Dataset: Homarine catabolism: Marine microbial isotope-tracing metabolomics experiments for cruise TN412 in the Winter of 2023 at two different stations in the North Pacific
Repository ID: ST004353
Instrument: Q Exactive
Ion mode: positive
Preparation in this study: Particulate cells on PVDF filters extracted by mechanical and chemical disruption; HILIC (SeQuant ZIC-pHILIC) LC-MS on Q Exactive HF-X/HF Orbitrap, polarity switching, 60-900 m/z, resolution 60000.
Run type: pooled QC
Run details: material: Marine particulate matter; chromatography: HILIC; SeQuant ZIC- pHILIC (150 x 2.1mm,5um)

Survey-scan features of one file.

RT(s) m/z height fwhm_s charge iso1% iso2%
67 164.136 2.9e4 14 - - -
67 227.271 2.7e4 9 - - -
67 73.085 2.7e4 10 - - -
68 884.793 3.1e4 7 - - -
68 98.985 2.6e4 10 - - -
69 104.009 4.9e4 38 - - -
69 210.059 4.8e4 47 - - -
69 141.114 3.0e4 21 - - -
70 110.097 8.4e4 79 - - -
70 112.421 4.4e4 7 - - -
70 199.170 2.3e4 12 - - -
71 152.047 3.9e4 57 - - -
72 97.040 3.7e4 40 - - -
72 354.994 2.8e4 12 - - -
72 354.051 2.7e4 21 - - -
72 230.140 2.6e4 10 - - -
73 708.512 1.9e5 8 1 52 -
73 300.199 9.3e4 8 - - -
73 680.480 6.1e4 10 - - -
73 256.851 6.1e4 4 - - -
73 554.176 4.7e4 7 - - -
73 480.157 4.2e4 6 - - -
73 628.194 4.2e4 6 - - -
74 570.302 6.1e4 11 - - -
74 384.772 5.3e4 5 - - -
74 681.483 5.3e4 5 - - -
74 371.101 3.5e4 5 - - -
74 324.217 2.8e4 9 - - -
75 573.252 4.5e4 13 - - -
75 102.055 3.5e4 25 - - -
75 223.064 2.9e4 12 - - -
75 228.232 2.9e4 16 - - -
77 596.328 4.3e4 13 - - -
77 462.917 3.3e4 14 - - -
77 162.113 3.3e4 16 - - -
77 416.215 3.1e4 9 - - -
77 226.180 2.7e4 6 - - -
78 284.295 3.5e4 8 - - -
79 485.359 9.7e4 14 - - -
79 112.421 5.5e4 12 - - -
80 293.191 1.9e5 19 2 41 -
80 415.212 1.1e5 24 - - -
80 442.338 7.6e4 12 - - -
81 212.074 4.9e4 5 - - -
81 279.159 4.1e4 24 - - -
82 522.294 7.6e4 11 - - -
82 288.290 5.5e4 26 - - -
82 142.086 3.3e4 23 - - -
82 239.149 2.9e4 19 - - -
82 215.088 2.7e4 12 - - -
83 392.192 2.4e5 21 1 18 -
83 382.280 4.8e4 12 - - -
83 286.213 3.9e4 38 - - -
83 294.206 3.4e4 22 - - -
84 384.296 1.5e5 13 1 21 -
84 383.218 4.9e4 33 - - -
84 684.344 3.6e4 12 - - -
84 213.094 3.0e4 46 - - -
84 93.045 2.9e4 6 - - -
84 265.196 2.5e4 10 - - -
85 416.228 1.2e5 16 1 22 -
85 408.223 7.7e4 17 - - -
85 464.252 6.5e4 10 - - -
85 367.269 4.8e4 13 - - -
85 552.811 3.5e4 13 - - -
85 389.252 3.2e4 6 - - -
85 60.082 2.8e4 29 - - -
85 92.058 2.6e4 8 - - -
85 338.217 2.5e4 15 - - -
86 272.259 4.7e4 19 - - -
86 654.830 3.6e4 11 - - -
86 316.285 3.5e4 18 - - -
86 325.238 3.0e4 13 - - -
87 445.234 7.1e4 24 - - -
87 354.285 6.5e4 10 - - -
87 230.140 3.1e4 18 - - -
87 149.014 2.6e4 18 - - -
87 540.302 2.6e4 6 - - -
88 309.227 1.8e5 16 1 20 -
88 348.202 1.5e5 19 1 16 -
88 515.290 9.8e4 19 1 23 -
88 586.307 7.7e4 20 - - -
88 331.209 7.6e4 10 - - -
88 450.233 3.8e4 26 - - -
88 456.224 3.4e4 6 - - -
88 234.185 2.9e4 15 - - -
88 169.086 2.8e4 6 - - -
88 223.170 2.7e4 8 - - -
88 258.243 2.7e4 8 - - -
88 362.233 2.7e4 4 - - -
88 397.147 2.4e4 8 - - -
89 321.174 1.8e5 19 - - -
89 364.197 8.8e4 15 - - -
89 324.238 6.2e4 18 - - -
89 352.197 5.4e4 14 - - -
89 409.162 4.6e4 13 - - -
89 336.326 3.6e4 19 - - -
89 303.144 3.6e4 19 - - -
89 356.280 2.7e4 19 - - -
90 101.060 4.7e4 23 - - -
90 344.243 3.8e4 12 - - -
90 244.227 3.2e4 15 - - -
90 160.097 2.6e4 5 - - -
91 326.254 9.3e4 14 - - -
91 191.164 4.7e4 16 - - -
91 344.207 3.1e4 14 - - -
92 85.077 2.0e5 4 - - -
92 117.103 1.8e5 6 - - -
92 103.087 1.5e5 4 - - -
92 325.126 1.1e5 15 - - -
92 105.070 9.3e4 36 - - -
92 117.066 7.5e4 6 - - -
92 89.072 7.1e4 4 - - -
92 318.300 6.4e4 24 - - -
92 109.076 5.9e4 5 - - -
92 73.077 5.7e4 4 - - -
92 211.169 2.9e4 7 - - -
92 378.212 2.8e4 5 - - -
93 191.128 4.9e4 20 - - -
93 380.280 4.5e4 15 - - -
93 330.264 3.7e4 18 - - -
93 288.217 3.4e4 25 - - -
93 406.244 3.1e4 10 - - -
93 114.128 2.9e4 37 - - -
93 315.159 2.5e4 8 - - -
94 158.154 1.1e5 14 - - -
94 192.138 4.4e4 15 - - -
94 199.181 3.8e4 14 - - -
94 296.243 3.7e4 8 - - -
94 392.288 3.7e4 50 - - -
94 177.055 3.6e4 54 - - -
94 251.201 3.6e4 19 - - -
94 239.128 3.5e4 22 - - -
94 421.258 3.5e4 7 - - -
94 93.045 2.7e4 24 - - -
94 138.066 2.6e4 6 - - -
94 354.227 2.4e4 10 - - -
94 372.238 2.4e4 6 - - -
94 370.295 2.3e4 13 - - -
94 139.988 2.3e4 5 - - -
94 346.223 6.2e4 17 - - -
94 297.041 4.9e4 11 - - -
94 327.142 4.9e4 13 - - -
94 302.269 4.4e4 18 - - -
94 354.213 3.6e4 19 - - -
94 394.208 3.5e4 8 - - -
94 408.239 3.2e4 21 - - -
94 324.217 3.1e4 17 - - -
94 129.070 3.1e4 14 - - -
94 382.222 2.5e4 7 - - -
94 358.259 2.4e4 8 - - -
95 251.185 1.4e5 13 - - -
95 229.107 6.4e4 17 - - -
95 139.112 5.9e4 8 - - -
95 310.186 5.2e4 11 - - -
95 207.159 4.7e4 11 - - -
95 273.167 3.9e4 5 - - -
95 218.111 3.8e4 7 - - -
95 269.211 3.6e4 11 - - -
95 225.149 3.4e4 14 - - -
95 131.086 3.3e4 12 - - -
95 223.097 3.0e4 20 - - -
95 510.255 3.0e4 6 - - -
95 322.176 2.9e4 14 - - -
95 239.089 2.8e4 8 - - -
95 125.090 2.8e4 10 - - -
96 271.115 1.6e5 9 - - -
96 322.186 1.4e5 12 - - -
96 272.186 4.9e4 33 - - -
96 149.060 4.8e4 12 - - -
96 113.060 4.3e4 14 - - -
96 396.223 3.9e4 16 - - -
96 302.233 3.5e4 18 - - -
96 209.154 3.2e4 23 - - -
96 181.122 3.1e4 14 - - -
96 587.310 2.8e4 10 - - -
96 112.002 2.6e4 9 - - -
96 270.038 2.5e4 10 - - -
96 239.164 2.4e4 6 - - -
97 370.208 1.2e5 11 - - -
97 221.170 1.2e5 34 - - -
97 368.228 9.8e4 9 - - -
97 234.134 8.2e4 8 - - -
97 262.165 6.8e4 9 - - -
97 416.249 5.8e4 13 - - -
97 211.097 5.6e4 11 - - -
97 233.092 5.2e4 5 - - -
97 67.042 4.1e4 7 - - -
97 155.070 3.7e4 12 - - -
97 394.259 3.3e4 18 - - -
97 195.138 3.1e4 9 - - -
97 104.037 3.0e4 37 - - -
97 378.264 2.8e4 10 - - -
97 224.186 2.6e4 5 - - -
98 180.160 2.3e5 10 - - -
98 410.202 1.5e5 11 - - -
98 173.081 1.3e5 10 - - -
98 323.170 1.1e5 9 - - -
98 300.217 8.2e4 12 - - -
98 340.197 8.0e4 13 - - -
